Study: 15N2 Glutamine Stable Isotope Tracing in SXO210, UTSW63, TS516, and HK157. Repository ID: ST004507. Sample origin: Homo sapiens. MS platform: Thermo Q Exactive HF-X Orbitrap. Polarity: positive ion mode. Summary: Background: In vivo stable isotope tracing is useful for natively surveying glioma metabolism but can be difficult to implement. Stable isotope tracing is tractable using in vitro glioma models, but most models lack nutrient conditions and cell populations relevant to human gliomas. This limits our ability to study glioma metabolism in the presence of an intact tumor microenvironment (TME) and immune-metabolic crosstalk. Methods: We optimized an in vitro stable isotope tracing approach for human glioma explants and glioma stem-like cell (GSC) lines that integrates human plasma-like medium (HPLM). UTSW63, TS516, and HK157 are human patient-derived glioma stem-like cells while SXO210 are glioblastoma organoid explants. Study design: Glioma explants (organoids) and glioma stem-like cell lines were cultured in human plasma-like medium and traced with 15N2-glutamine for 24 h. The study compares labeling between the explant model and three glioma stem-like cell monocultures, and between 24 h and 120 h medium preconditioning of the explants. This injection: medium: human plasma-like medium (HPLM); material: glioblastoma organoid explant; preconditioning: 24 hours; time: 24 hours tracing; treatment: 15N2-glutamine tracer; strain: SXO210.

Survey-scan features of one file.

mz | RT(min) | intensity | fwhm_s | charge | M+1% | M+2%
81.045 | 12.31 | 8.8e4 | 6 | - | - | -
365.205 | 12.31 | 8.5e4 | 9 | - | - | -
290.267 | 12.31 | 8.4e4 | 9 | - | - | -
109.101 | 12.31 | 8.2e4 | 8 | - | - | -
170.128 | 12.31 | 7.8e4 | 23 | - | - | -
147.076 | 12.31 | 7.5e4 | 7 | - | - | -
322.076 | 12.31 | 7.1e4 | 6 | - | - | -
127.050 | 12.31 | 6.2e4 | 14 | - | - | -
178.986 | 12.31 | 6.1e4 | 7 | - | - | -
200.164 | 12.31 | 5.9e4 | 8 | - | - | -
213.159 | 12.31 | 5.9e4 | 12 | - | - | -
129.065 | 12.31 | 5.7e4 | 6 | - | - | -
204.994 | 12.31 | 5.5e4 | 14 | - | - | -
246.996 | 12.31 | 5.1e4 | 10 | - | - | -
252.143 | 12.31 | 5.1e4 | 14 | - | - | -
165.113 | 12.31 | 5.0e4 | 5 | - | - | -
154.004 | 12.31 | 5.0e4 | 7 | - | - | -
344.226 | 12.31 | 4.9e4 | 23 | - | - | -
400.242 | 12.31 | 4.9e4 | 9 | - | - | -
154.044 | 12.31 | 4.8e4 | 15 | - | - | -
182.031 | 12.31 | 4.5e4 | 14 | - | - | -
346.008 | 12.31 | 4.5e4 | 15 | - | - | -
180.903 | 12.31 | 4.4e4 | 14 | - | - | -
206.991 | 12.31 | 4.4e4 | 10 | - | - | -
213.122 | 12.31 | 3.4e4 | 18 | - | - | -
131.117 | 12.31 | 3.4e4 | 10 | - | - | -
212.119 | 12.31 | 3.3e4 | 20 | - | - | -
241.154 | 12.31 | 3.3e4 | 14 | - | - | -
148.060 | 12.31 | 3.2e4 | 22 | - | - | -
102.034 | 12.31 | 3.0e4 | 18 | - | - | -
187.126 | 12.33 | 8.6e4 | 20 | - | - | -
315.078 | 12.33 | 7.7e4 | 8 | - | - | -
212.151 | 12.33 | 6.9e4 | 21 | - | - | -
355.010 | 12.35 | 4.1e4 | 13 | - | - | -
166.086 | 12.35 | 3.7e4 | 23 | - | - | -
143.039 | 12.35 | 3.6e4 | 19 | - | - | -
391.283 | 12.35 | 3.0e4 | 15 | - | - | -
372.103 | 12.37 | 4.4e4 | 14 | - | - | -
122.089 | 12.37 | 4.1e4 | 24 | - | - | -
178.880 | 12.37 | 3.5e4 | 10 | - | - | -
162.906 | 12.37 | 3.4e4 | 34 | - | - | -
420.317 | 12.37 | 3.2e4 | 17 | - | - | -
296.101 | 12.39 | 3.6e4 | 24 | - | - | -
175.118 | 12.45 | 2.2e5 | 5 | - | - | -
122.107 | 12.45 | 6.3e4 | 5 | - | - | -
122.091 | 12.45 | 3.4e4 | 13 | - | - | -
74.071 | 12.47 | 5.8e4 | 8 | - | - | -
165.065 | 12.47 | 3.3e4 | 11 | - | - | -
212.153 | 12.49 | 4.9e4 | 11 | - | - | -
212.105 | 12.49 | 4.3e4 | 34 | - | - | -
224.062 | 12.49 | 3.7e4 | 34 | - | - | -
449.115 | 12.49 | 3.4e4 | 6 | - | - | -
208.117 | 12.51 | 3.5e4 | 22 | - | - | -
122.079 | 12.53 | 1.7e5 | 13 | - | - | -
122.071 | 12.53 | 4.6e4 | 22 | - | - | -
118.110 | 12.53 | 4.3e4 | 9 | - | - | -
213.093 | 12.63 | 3.7e4 | 16 | - | - | -
212.112 | 12.63 | 3.7e4 | 5 | - | - | -
209.012 | 12.63 | 3.7e4 | 10 | - | - | -
230.174 | 12.63 | 3.6e4 | 7 | - | - | -
212.085 | 12.65 | 5.8e4 | 13 | - | - | -
170.117 | 12.65 | 4.8e4 | 20 | - | - | -
150.116 | 12.65 | 4.2e4 | 10 | - | - | -
157.133 | 12.65 | 4.2e4 | 20 | - | - | -
252.048 | 12.65 | 3.4e4 | 15 | - | - | -
415.323 | 12.65 | 3.3e4 | 12 | - | - | -
100.112 | 12.66 | 1.4e5 | 7 | - | - | -
354.284 | 12.66 | 5.3e4 | 24 | - | - | -
284.221 | 12.66 | 5.2e4 | 7 | - | - | -
158.117 | 12.66 | 4.9e4 | 7 | - | - | -
165.113 | 12.66 | 4.6e4 | 7 | - | - | -
175.161 | 12.66 | 4.6e4 | 21 | - | - | -
150.146 | 12.66 | 3.8e4 | 22 | - | - | -
167.081 | 12.66 | 3.7e4 | 9 | - | - | -
157.097 | 12.66 | 3.6e4 | 7 | - | - | -
220.924 | 12.66 | 3.3e4 | 15 | - | - | -
194.117 | 12.68 | 3.0e5 | 49 | - | - | -
199.180 | 12.68 | 1.6e5 | 114 | - | - | -
110.071 | 12.68 | 1.2e5 | 12 | - | - | -
167.033 | 12.68 | 1.1e5 | 21 | - | - | -
146.081 | 12.68 | 1.1e5 | 10 | - | - | -
190.049 | 12.68 | 6.9e4 | 19 | - | - | -
168.068 | 12.68 | 6.1e4 | 7 | - | - | -
94.065 | 12.68 | 4.5e4 | 10 | - | - | -
256.983 | 12.68 | 4.3e4 | 21 | - | - | -
382.875 | 12.68 | 4.1e4 | 16 | - | - | -
180.903 | 12.68 | 3.4e4 | 17 | - | - | -
318.299 | 12.68 | 3.3e4 | 9 | - | - | -
314.145 | 12.68 | 3.2e4 | 8 | - | - | -
387.148 | 12.68 | 3.2e4 | 7 | - | - | -
212.069 | 12.68 | 3.1e4 | 7 | - | - | -
124.087 | 12.70 | 5.0e5 | 20 | - | - | -
79.990 | 12.70 | 3.1e5 | 34 | - | - | -
166.107 | 12.70 | 3.0e5 | 12 | - | - | -
156.076 | 12.70 | 3.0e5 | 31 | - | - | -
116.070 | 12.70 | 2.8e5 | 35 | - | - | -
152.047 | 12.70 | 2.1e5 | 26 | - | - | -
109.076 | 12.70 | 1.5e5 | 14 | - | - | -
230.139 | 12.70 | 1.5e5 | 12 | - | - | -
86.096 | 12.70 | 1.4e5 | 24 | - | - | -
246.205 | 12.70 | 1.2e5 | 13 | - | - | -
81.045 | 12.70 | 1.0e5 | 14 | - | - | -
101.071 | 12.70 | 1.0e5 | 37 | - | - | -
222.054 | 12.70 | 8.8e4 | 16 | - | - | -
214.179 | 12.70 | 8.6e4 | 14 | - | - | -
122.057 | 12.70 | 8.4e4 | 12 | - | - | -
76.076 | 12.70 | 8.1e4 | 7 | - | - | -
130.097 | 12.70 | 7.0e4 | 13 | - | - | -
158.092 | 12.70 | 6.8e4 | 14 | - | - | -
212.039 | 12.70 | 6.7e4 | 12 | - | - | -
160.096 | 12.70 | 6.6e4 | 13 | - | - | -
70.065 | 12.70 | 6.5e4 | 41 | - | - | -
248.953 | 12.70 | 6.2e4 | 22 | - | - | -
266.151 | 12.70 | 6.0e4 | 26 | - | - | -
176.115 | 12.70 | 6.0e4 | 13 | - | - | -
120.102 | 12.70 | 5.7e4 | 9 | - | - | -
122.096 | 12.70 | 4.8e4 | 13 | - | - | -
102.066 | 12.70 | 4.6e4 | 13 | - | - | -
115.086 | 12.70 | 4.5e4 | 10 | - | - | -
634.450 | 12.70 | 4.4e4 | 27 | - | - | -
142.086 | 12.70 | 4.2e4 | 32 | - | - | -
131.117 | 12.70 | 4.0e4 | 27 | - | - | -
213.093 | 12.70 | 4.0e4 | 14 | - | - | -
251.053 | 12.70 | 3.7e4 | 7 | - | - | -
311.943 | 12.70 | 3.5e4 | 20 | - | - | -
248.169 | 12.70 | 3.2e4 | 15 | - | - | -
257.148 | 12.72 | 9.9e4 | 10 | - | - | -
195.122 | 12.72 | 7.6e4 | 12 | - | - | -
117.065 | 12.72 | 7.4e4 | 14 | - | - | -
372.070 | 12.72 | 6.2e4 | 20 | - | - | -
213.123 | 12.72 | 5.4e4 | 50 | - | - | -
266.171 | 12.72 | 5.3e4 | 21 | - | - | -
249.122 | 12.72 | 4.8e4 | 28 | - | - | -
142.097 | 12.72 | 4.6e4 | 39 | - | - | -
126.066 | 12.72 | 4.4e4 | 22 | - | - | -
196.117 | 12.72 | 4.3e4 | 10 | - | - | -
459.349 | 12.72 | 4.3e4 | 19 | - | - | -
115.094 | 12.72 | 4.2e4 | 9 | - | - | -
227.183 | 12.72 | 4.2e4 | 15 | - | - | -
400.886 | 12.72 | 4.1e4 | 17 | - | - | -
139.017 | 12.72 | 3.3e4 | 8 | - | - | -
162.112 | 12.74 | 2.6e5 | 5 | - | - | -
104.107 | 12.74 | 2.3e5 | 6 | - | - | -
204.122 | 12.74 | 1.9e5 | 9 | - | - | -
349.016 | 12.74 | 1.2e5 | 8 | - | - | -
126.022 | 12.74 | 7.5e4 | 12 | - | - | -
80.948 | 12.74 | 7.0e4 | 5 | - | - | -
137.045 | 12.74 | 4.4e4 | 22 | - | - | -
102.034 | 12.74 | 3.8e4 | 12 | - | - | -
162.076 | 12.74 | 3.7e4 | 16 | - | - | -
111.055 | 12.76 | 3.1e5 | 116 | - | - | -
212.089 | 12.76 | 1.5e5 | 12 | - | - | -
154.044 | 12.76 | 1.1e5 | 8 | - | - | -
350.014 | 12.76 | 1.1e5 | 44 | - | - | -
421.171 | 12.76 | 1.0e5 | 10 | - | - | -
147.076 | 12.76 | 8.9e4 | 10 | - | - | -
74.061 | 12.76 | 6.1e4 | 13 | - | - | -
228.089 | 12.76 | 5.2e4 | 32 | - | - | -
246.996 | 12.76 | 5.1e4 | 14 | - | - | -
175.075 | 12.76 | 5.1e4 | 14 | - | - | -
229.198 | 12.76 | 5.0e4 | 16 | - | - | -
198.185 | 12.76 | 4.9e4 | 8 | - | - | -
283.174 | 12.76 | 4.9e4 | 31 | - | - | -
95.043 | 12.76 | 4.4e4 | 113 | - | - | -
166.086 | 12.76 | 4.2e4 | 10 | - | - | -
172.096 | 12.76 | 3.7e4 | 42 | - | - | -
156.990 | 12.76 | 3.5e4 | 28 | - | - | -
397.293 | 12.76 | 3.5e4 | 15 | - | - | -
73.028 | 12.76 | 3.4e4 | 37 | - | - | -
155.154 | 12.76 | 3.2e4 | 26 | - | - | -
94.929 | 12.78 | 1.0e5 | 35 | - | - | -
175.123 | 12.78 | 7.9e4 | 15 | - | - | -
175.124 | 12.78 | 5.4e4 | 14 | - | - | -
175.089 | 12.78 | 4.9e4 | 113 | - | - | -
190.071 | 12.78 | 4.8e4 | 14 | - | - | -
158.081 | 12.78 | 4.8e4 | 19 | - | - | -
340.949 | 12.78 | 4.8e4 | 10 | - | - | -
186.148 | 12.78 | 4.5e4 | 15 | - | - | -
75.055 | 12.78 | 4.2e4 | 9 | - | - | -
134.071 | 12.78 | 3.4e4 | 14 | - | - | -
139.987 | 12.78 | 3.3e4 | 15 | - | - | -
225.233 | 12.80 | 1.3e5 | 6 | - | - | -
95.062 | 12.80 | 5.5e4 | 14 | - | - | -
127.086 | 12.82 | 3.4e4 | 22 | - | - | -
185.092 | 12.84 | 3.7e4 | 16 | - | - | -
105.042 | 12.86 | 2.1e5 | 12 | - | - | -
72.081 | 12.86 | 1.0e5 | 44 | - | - | -
151.096 | 12.86 | 5.1e4 | 23 | - | - | -
72.081 | 12.86 | 3.9e4 | 16 | - | - | -
339.969 | 12.86 | 3.7e4 | 23 | - | - | -
391.282 | 12.86 | 3.1e4 | 6 | - | - | -
212.098 | 12.88 | 2.6e5 | 13 | - | - | -
449.113 | 12.88 | 5.5e4 | 8 | - | - | -
274.993 | 12.88 | 4.2e4 | 19 | - | - | -
198.123 | 12.88 | 3.4e4 | 22 | - | - | -
88.050 | 12.88 | 3.2e4 | 20 | - | - | -
236.148 | 12.90 | 5.0e4 | 19 | - | - | -
389.228 | 12.90 | 3.9e4 | 37 | - | - | -
217.081 | 12.90 | 3.9e4 | 10 | - | - | -
165.113 | 12.90 | 3.3e4 | 6 | - | - | -
